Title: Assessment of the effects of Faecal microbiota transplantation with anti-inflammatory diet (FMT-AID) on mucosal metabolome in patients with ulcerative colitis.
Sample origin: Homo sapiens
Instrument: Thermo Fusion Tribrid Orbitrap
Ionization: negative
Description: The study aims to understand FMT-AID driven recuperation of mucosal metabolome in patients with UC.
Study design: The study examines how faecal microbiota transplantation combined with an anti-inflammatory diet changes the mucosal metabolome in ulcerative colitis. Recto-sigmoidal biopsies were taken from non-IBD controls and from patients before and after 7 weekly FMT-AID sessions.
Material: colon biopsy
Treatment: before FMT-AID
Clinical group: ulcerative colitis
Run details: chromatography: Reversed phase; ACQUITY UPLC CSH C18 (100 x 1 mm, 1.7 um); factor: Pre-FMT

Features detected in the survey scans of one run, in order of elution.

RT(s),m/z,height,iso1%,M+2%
89,148.9800,3.0e4,-,-
89,211.0493,1.6e4,-,-
89,346.9918,1.5e4,-,-
89,294.0000,1.5e4,-,-
89,239.9130,1.3e4,-,-
89,88.0403,1.2e4,-,-
89,541.0347,1.2e4,-,-
89,334.8826,1.1e4,-,-
89,176.8367,1.1e4,-,-
89,385.8847,9.5e3,-,-
89,112.0403,8.6e3,-,-
91,157.0118,4.2e4,-,-
91,327.0101,3.6e4,-,-
91,223.9182,3.5e4,-,-
91,208.9536,3.5e4,-,-
91,259.0148,3.3e4,-,-
91,127.8702,2.9e4,-,-
91,197.8398,2.6e4,-,-
91,259.0162,2.5e4,-,-
91,90.9943,2.4e4,-,-
91,89.0151,2.4e4,-,-
91,218.9825,2.4e4,-,-
91,434.0709,2.2e4,-,-
91,337.0558,2.1e4,-,-
91,347.9108,2.1e4,-,-
91,114.0196,2.0e4,-,-
91,233.9470,1.9e4,-,-
91,258.9776,1.9e4,-,-
91,179.8420,1.6e4,-,-
91,273.9663,1.4e4,-,-
91,306.0768,1.2e4,-,-
91,159.8600,1.1e4,-,-
91,199.9693,9.7e3,-,-
93,249.0033,8.6e4,-,-
93,231.9996,3.0e4,-,-
93,195.8052,2.4e4,-,-
93,362.9866,2.1e4,-,-
93,164.8392,1.9e4,-,-
93,411.0562,1.8e4,-,-
93,613.1408,1.7e4,-,-
93,256.9965,1.6e4,-,-
93,286.9707,1.6e4,-,-
93,199.7989,1.4e4,-,-
93,204.9886,1.4e4,-,-
93,378.9721,1.1e4,-,-
93,148.9621,1.0e4,-,-
93,156.0302,9.8e3,-,-
93,246.0467,8.9e3,-,-
93,231.9316,8.4e3,-,-
95,152.0294,1.3e5,11,-
95,233.0083,5.4e4,-,-
95,187.0030,4.8e4,-,-
95,152.0232,3.4e4,-,-
95,197.9024,3.3e4,-,-
95,227.8945,2.3e4,-,-
95,270.9852,1.4e4,-,-
95,151.0057,1.4e4,-,-
95,250.9519,1.2e4,-,-
95,275.8799,1.2e4,-,-
95,380.0034,1.0e4,-,-
95,197.8172,1.0e4,-,-
95,261.0731,8.9e3,-,-
95,184.9387,8.3e3,-,-
97,138.9332,6.7e4,-,-
97,208.9849,5.6e4,-,-
97,195.8165,3.8e4,-,-
97,197.8135,3.7e4,-,-
97,197.8376,3.3e4,-,-
97,195.8404,2.7e4,-,-
97,189.0000,2.1e4,-,-
97,135.9019,2.1e4,-,-
97,210.9820,1.9e4,-,-
97,151.0297,1.9e4,-,-
97,267.8482,1.5e4,-,-
97,151.0462,1.5e4,-,-
97,199.8355,1.5e4,-,-
97,119.9469,1.5e4,-,-
97,200.9039,1.5e4,-,-
97,226.9495,1.5e4,-,-
97,108.0202,1.4e4,-,-
97,199.8098,1.4e4,-,-
97,189.8710,1.3e4,-,-
97,188.9076,1.1e4,-,-
97,199.8994,1.1e4,-,-
97,233.9967,9.6e3,-,-
97,229.8744,9.0e3,-,-
97,404.6552,8.9e3,-,-
97,200.0929,8.4e3,-,-
98,346.0561,6.7e4,-,-
98,125.8731,5.0e4,-,-
98,441.6816,3.4e4,-,-
98,197.8037,3.3e4,-,-
98,197.7775,3.2e4,-,-
98,294.0292,3.0e4,-,-
98,265.8512,2.5e4,-,-
98,195.8071,2.5e4,-,-
98,140.9303,2.3e4,-,-
98,168.9439,2.0e4,-,-
98,199.8007,1.7e4,-,-
98,437.6874,1.4e4,-,-
